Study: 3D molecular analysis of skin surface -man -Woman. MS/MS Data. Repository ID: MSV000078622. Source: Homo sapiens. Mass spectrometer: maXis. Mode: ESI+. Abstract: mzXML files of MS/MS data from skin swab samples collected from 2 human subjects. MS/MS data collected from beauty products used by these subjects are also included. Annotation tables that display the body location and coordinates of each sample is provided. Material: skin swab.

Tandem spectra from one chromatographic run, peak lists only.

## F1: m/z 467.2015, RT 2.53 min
113.065  55,
121.040  59,
135.051  63,
149.056  57,
150.081  62,
152.013  58,
166.982  74,
182.083  70,
195.046  83,
232.115  71,
269.091  64,
279.172  58,
281.138  100,
285.146  74,
287.141  67,
322.106  67,
340.092  57,
351.139  64,
392.965  59,
403.234  64,
450.970  66,
453.265  58

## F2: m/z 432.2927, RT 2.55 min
95.083  6,
133.088  11,
163.063  5,
177.112  6,
178.114  6,
180.069  7,
221.138  18,
274.081  6,
280.110  6,
280.973  6,
283.173  9,
285.122  5,
289.172  5,
309.186  5,
327.190  6,
380.717  5,
381.109  5,
381.684  6,
413.219  10,
415.253  100,
416.252  23,
417.258  8

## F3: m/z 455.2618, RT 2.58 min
111.045  48,
125.059  47,
129.050  53,
133.084  80,
137.056  100,
181.055  52,
200.089  49,
201.129  52,
211.149  49,
221.117  46,
235.101  52,
269.144  58,
303.131  51,
313.076  59,
329.083  49,
349.172  79,
368.101  49,
376.148  50,
411.221  93,
435.143  60,
439.121  52,
453.211  65

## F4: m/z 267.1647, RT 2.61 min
86.977  63,
96.953  81,
108.086  61,
112.089  100,
128.062  64,
130.044  82,
139.075  66,
157.075  64,
159.079  61,
172.083  81,
178.061  81,
193.141  66,
207.094  78,
213.132  69,
231.140  66,
240.864  73,
250.229  88,
251.164  64,
253.098  76,
265.065  64,
265.140  69,
265.253  79

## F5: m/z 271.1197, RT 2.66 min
106.875  62,
111.076  77,
125.062  64,
127.052  65,
130.004  76,
135.055  70,
148.124  68,
151.052  79,
159.084  62,
165.068  74,
181.062  86,
199.026  67,
210.069  82,
210.124  64,
215.134  73,
216.115  76,
216.246  61,
233.122  68,
237.117  70,
240.139  83,
247.081  100,
269.112  67

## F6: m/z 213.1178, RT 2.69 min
98.057  52,
103.048  63,
129.021  64,
137.096  45,
139.044  51,
142.984  46,
151.092  46,
153.089  100,
157.110  60,
163.077  91,
167.066  51,
167.092  45,
179.063  46,
181.074  46,
183.088  71,
183.150  59,
185.135  59,
188.011  46,
189.099  57,
195.097  93,
195.124  59,
211.112  46

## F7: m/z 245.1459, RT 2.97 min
99.061  58,
121.063  58,
124.986  36,
140.112  40,
144.107  39,
157.110  38,
160.155  37,
171.101  100,
183.100  39,
191.113  41,
199.083  51,
201.112  42,
209.116  40,
210.162  49,
211.132  52,
213.115  37,
224.080  38,
226.147  44,
227.125  48,
227.164  50,
229.074  44,
243.124  61

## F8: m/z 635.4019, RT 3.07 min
133.088  71,
177.111  100,
178.127  36,
212.163  35,
226.027  39,
265.163  60,
266.272  37,
267.157  61,
309.205  37,
319.070  36,
319.130  39,
324.095  38,
353.209  63,
369.209  59,
392.132  36,
393.189  36,
478.040  34,
517.298  40,
632.346  51,
632.646  36,
632.982  42,
633.314  45

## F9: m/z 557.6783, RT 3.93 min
166.090  54,
196.103  57,
239.033  44,
264.049  46,
264.162  50,
276.157  47,
323.153  45,
335.191  44,
353.196  46,
354.214  50,
359.156  46,
362.123  58,
439.204  58,
455.277  46,
508.180  46,
537.202  52,
537.362  79,
542.265  53,
549.985  46,
555.232  71,
555.328  100,
555.992  51

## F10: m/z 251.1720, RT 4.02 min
111.870  72,
121.044  95,
132.081  80,
152.084  73,
155.080  67,
175.070  67,
189.170  90,
192.072  97,
194.074  92,
198.045  100,
209.087  68,
216.094  92,
220.091  70,
221.093  95,
224.086  87,
232.075  78,
232.110  87,
233.138  70,
234.147  75,
235.165  73,
241.099  100,
249.148  95

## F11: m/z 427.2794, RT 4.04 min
97.063  27,
147.092  32,
167.069  27,
173.090  27,
185.084  27,
217.157  27,
221.126  27,
225.109  31,
227.150  27,
235.117  38,
247.175  38,
267.154  39,
275.122  28,
286.114  29,
349.187  34,
354.772  34,
359.175  27,
389.272  27,
391.305  37,
395.133  29,
396.170  37,
425.249  100

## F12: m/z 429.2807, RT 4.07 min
125.061  27,
133.087  37,
141.093  26,
151.038  23,
201.098  23,
223.080  22,
227.128  23,
230.205  22,
251.104  27,
265.143  24,
286.161  23,
297.190  27,
309.176  22,
314.214  30,
328.159  22,
337.216  25,
377.252  22,
395.272  23,
411.192  24,
415.128  25,
419.682  22,
427.270  100

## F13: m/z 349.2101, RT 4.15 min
93.069  85,
122.106  78,
124.082  75,
128.064  65,
129.052  82,
133.069  72,
138.102  62,
141.086  65,
145.062  66,
155.113  75,
157.082  68,
217.125  80,
219.080  63,
219.168  62,
245.114  71,
257.155  65,
279.188  91,
293.171  100,
306.167  68,
315.182  68,
321.238  77,
340.117  88

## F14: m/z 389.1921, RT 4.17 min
107.082  38,
143.051  35,
148.124  40,
149.063  42,
155.070  58,
201.124  34,
205.103  36,
217.108  40,
231.124  31,
235.099  35,
236.082  55,
283.116  35,
283.160  36,
292.124  31,
316.084  31,
329.109  44,
335.078  34,
341.113  35,
341.146  31,
371.208  74,
380.725  40,
387.235  100

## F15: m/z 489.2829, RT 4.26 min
107.049  51,
209.153  53,
218.097  56,
227.131  51,
231.037  55,
245.137  60,
263.096  52,
265.148  100,
274.299  53,
301.161  54,
307.154  54,
313.140  51,
434.319  53,
435.226  72,
437.156  65,
453.250  89,
455.291  59,
457.298  54,
471.261  87,
472.259  64,
473.253  85,
487.233  84

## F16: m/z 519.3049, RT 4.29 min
130.981  70,
165.132  60,
169.045  72,
177.059  64,
181.061  58,
192.141  67,
231.169  59,
281.059  59,
291.111  58,
309.176  74,
310.080  71,
331.202  62,
336.241  56,
382.155  54,
389.198  70,
481.746  56,
489.201  61,
496.167  80,
501.243  100,
504.885  68,
509.169  60,
517.296  90

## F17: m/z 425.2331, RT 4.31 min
104.993  49,
118.093  46,
131.088  54,
159.034  51,
167.100  67,
183.097  68,
187.112  49,
204.090  51,
222.261  46,
223.131  83,
247.084  48,
302.023  47,
326.295  45,
335.056  45,
337.417  47,
355.681  49,
366.131  48,
370.186  50,
391.256  65,
411.201  46,
416.159  48,
423.231  100

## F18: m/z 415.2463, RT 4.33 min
107.050  73,
172.102  62,
177.056  79,
177.107  68,
181.048  66,
183.102  76,
191.073  80,
209.119  72,
211.095  92,
217.164  75,
227.129  63,
233.159  86,
237.151  66,
253.029  66,
261.118  79,
271.196  65,
283.066  76,
358.151  63,
381.227  100,
387.273  63,
397.224  73,
413.229  76

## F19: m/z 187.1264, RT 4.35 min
116.951  53,
128.066  88,
145.931  95,
151.072  98,
163.113  72,
167.069  95,
171.108  100

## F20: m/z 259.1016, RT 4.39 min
113.095  37,
121.066  44,
143.100  36,
154.049  46,
183.102  48,
183.134  35,
187.091  16,
193.077  25,
194.157  41,
197.122  23,
199.066  51,
199.139  38,
204.055  20,
222.080  42,
223.101  53,
225.175  22,
227.093  37,
236.098  100,
241.142  37,
249.081  31,
257.094  23,
257.155  47

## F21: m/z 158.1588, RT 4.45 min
99.025  67,
100.078  63,
102.084  71,
106.056  9,
110.108  66,
116.986  100,
142.960  57,
156.108  71

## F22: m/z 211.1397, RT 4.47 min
95.050  52,
95.880  28,
107.081  29,
107.904  28,
109.063  51,
121.063  49,
135.072  43,
135.122  50,
149.133  43,
153.087  48,
167.143  43,
172.109  36,
177.053  50,
186.057  26,
188.069  41,
192.141  32,
193.120  100,
193.165  31,
194.129  39,
195.134  21,
197.082  46,
211.139  36

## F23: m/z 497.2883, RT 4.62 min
143.100  36,
147.125  40,
149.092  37,
175.109  44,
193.163  40,
209.121  37,
243.115  44,
257.816  42,
263.209  40,
275.166  39,
318.128  41,
349.172  43,
396.095  45,
459.316  45,
461.413  40,
463.300  40,
465.307  39,
468.799  48,
494.882  49,
495.253  49,
495.259  89,
495.278  100

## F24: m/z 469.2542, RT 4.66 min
125.066  51,
131.082  49,
149.104  60,
170.097  55,
171.101  62,
183.096  50,
231.112  57,
243.143  57,
267.147  57,
336.157  50,
337.172  54,
369.179  53,
399.250  57,
407.248  53,
423.290  59,
429.871  49,
435.261  61,
449.221  53,
452.327  57,
466.251  88,
467.245  90,
467.292  100

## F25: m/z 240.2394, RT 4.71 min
109.099  71,
122.101  80,
137.136  81,
157.095  63,
163.070  85,
167.115  29,
170.071  37,
173.059  100,
175.149  80,
177.159  54,
183.026  31,
183.107  44,
210.156  86,
217.105  69,
223.134  63,
223.176  49,
225.157  75,
238.163  76

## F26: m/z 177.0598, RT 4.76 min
106.048  31,
121.025  40,
135.046  24,
135.866  24,
141.093  29,
149.023  100,
149.061  7,
150.024  30,
158.114  19,
158.149  22,
160.110  22,
167.035  29,
175.157  23

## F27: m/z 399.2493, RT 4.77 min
107.083  51,
125.093  52,
167.071  51,
201.064  49,
217.149  46,
221.150  49,
227.137  100,
234.132  47,
242.145  49,
254.049  51,
269.138  55,
270.122  50,
301.125  56,
302.161  50,
302.200  62,
311.146  46,
317.167  46,
363.064  54,
363.238  49,
379.245  55,
382.242  55,
397.268  52

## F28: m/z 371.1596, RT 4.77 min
93.069  34,
146.082  30,
159.102  33,
167.105  31,
170.063  32,
195.143  31,
222.087  37,
223.125  41,
245.077  42,
280.123  37,
325.095  41,
328.178  30,
333.212  46,
347.683  33,
352.232  39,
356.255  33,
361.197  35,
369.122  36,
369.181  100,
369.231  51,
369.261  38,
369.303  35

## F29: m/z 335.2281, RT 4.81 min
119.081  54,
124.990  40,
137.068  53,
151.145  42,
157.090  46,
166.948  57,
168.068  42,
171.100  46,
173.113  41,
242.129  50,
243.192  46,
244.211  51,
248.149  43,
260.057  59,
264.913  43,
281.193  51,
284.091  42,
285.120  69,
287.175  54,
296.124  47,
319.283  46,
333.198  100

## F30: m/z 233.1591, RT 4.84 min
90.909  25,
155.103  47,
172.136  40,
175.067  62,
199.170  23,
213.161  43,
233.156  100
